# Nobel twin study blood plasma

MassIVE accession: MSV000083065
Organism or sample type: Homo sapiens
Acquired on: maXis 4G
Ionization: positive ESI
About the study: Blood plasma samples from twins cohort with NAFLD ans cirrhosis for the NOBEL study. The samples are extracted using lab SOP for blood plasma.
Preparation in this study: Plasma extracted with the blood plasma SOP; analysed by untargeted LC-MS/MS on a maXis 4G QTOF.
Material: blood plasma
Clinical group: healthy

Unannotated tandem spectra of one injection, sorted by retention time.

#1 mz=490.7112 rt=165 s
strong (>30%): 490.7069
medium (5-30%): 86.0979 167.0268 261.1198 277.0480 288.1228 307.0768 335.1245 337.0488 353.1457 419.6731 443.1671 459.0824 475.7303
weak (<5%): 169.0799 181.9167 232.0310 326.1179

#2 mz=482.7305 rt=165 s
strong (>30%): 110.0713 482.7306
medium (5-30%): 111.0723 132.1010 138.0813 203.0659 223.0651 249.0954 264.9334 277.0585 278.1021 294.9633 313.1579 333.1566 340.2330 383.1872 455.8542 478.0405

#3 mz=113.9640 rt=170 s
strong (>30%): 113.9639
medium (5-30%): 108.9567

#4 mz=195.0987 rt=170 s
strong (>30%): 195.0963
medium (5-30%): 81.0717 135.0486 137.0598 150.0655 151.1027 152.0697 154.9653 163.0070 171.0169 177.1220 182.0522
weak (<5%): 182.0676

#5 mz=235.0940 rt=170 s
strong (>30%): 235.0973
medium (5-30%): 101.0903 133.0656 133.9670 136.9341 144.9927 149.0112 150.9697 158.0144 161.0596 172.0701 173.9397 192.9792 203.0362 207.0772 217.0398 224.0443 230.9894

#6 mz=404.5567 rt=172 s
strong (>30%): 86.0966 132.1014 159.0908 379.2616
medium (5-30%): 87.1016 130.0491 157.1070 190.1329 204.1072 216.1027 217.0432 227.0672 242.1950 275.9800 284.8258 304.1866 339.8380 362.1797

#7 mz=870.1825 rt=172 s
strong (>30%): 138.0542 173.1267 204.0903 274.0918 292.1049
medium (5-30%): 126.0546 144.0652 167.0323 183.1086 186.0767 201.1278 228.1431 232.0773 255.1422 275.0931 353.2230 645.8661 657.2408

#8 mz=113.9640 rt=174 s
strong (>30%): 113.9638
medium (5-30%): 90.9471

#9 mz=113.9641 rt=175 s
strong (>30%): 113.9637
medium (5-30%): 90.9471
weak (<5%): 97.0639 98.9773

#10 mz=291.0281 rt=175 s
strong (>30%): 125.9383 291.0324
medium (5-30%): 129.9917 134.9840 157.9278 159.0685 160.0717 160.9955 161.0186 177.0876 183.1765 187.0940 228.1297 229.0913 243.0556 248.9555 252.0299 289.2099

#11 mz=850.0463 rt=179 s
strong (>30%): 808.0037
medium (5-30%): 115.0172 185.9471 227.0643 249.9058 276.1665 319.9365 392.9961 517.4698 557.6025 568.9491 572.3521 574.2458 597.2358 675.0941 683.7043 809.0017 811.3976

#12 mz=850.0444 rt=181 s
strong (>30%): 807.9969 809.0110
medium (5-30%): 102.9765 230.9298 253.1538 272.9211 339.2255 384.9560 508.9878 552.3073 558.4384 642.8493 675.9614 690.2034 756.5905 791.8268 810.0229 850.0449
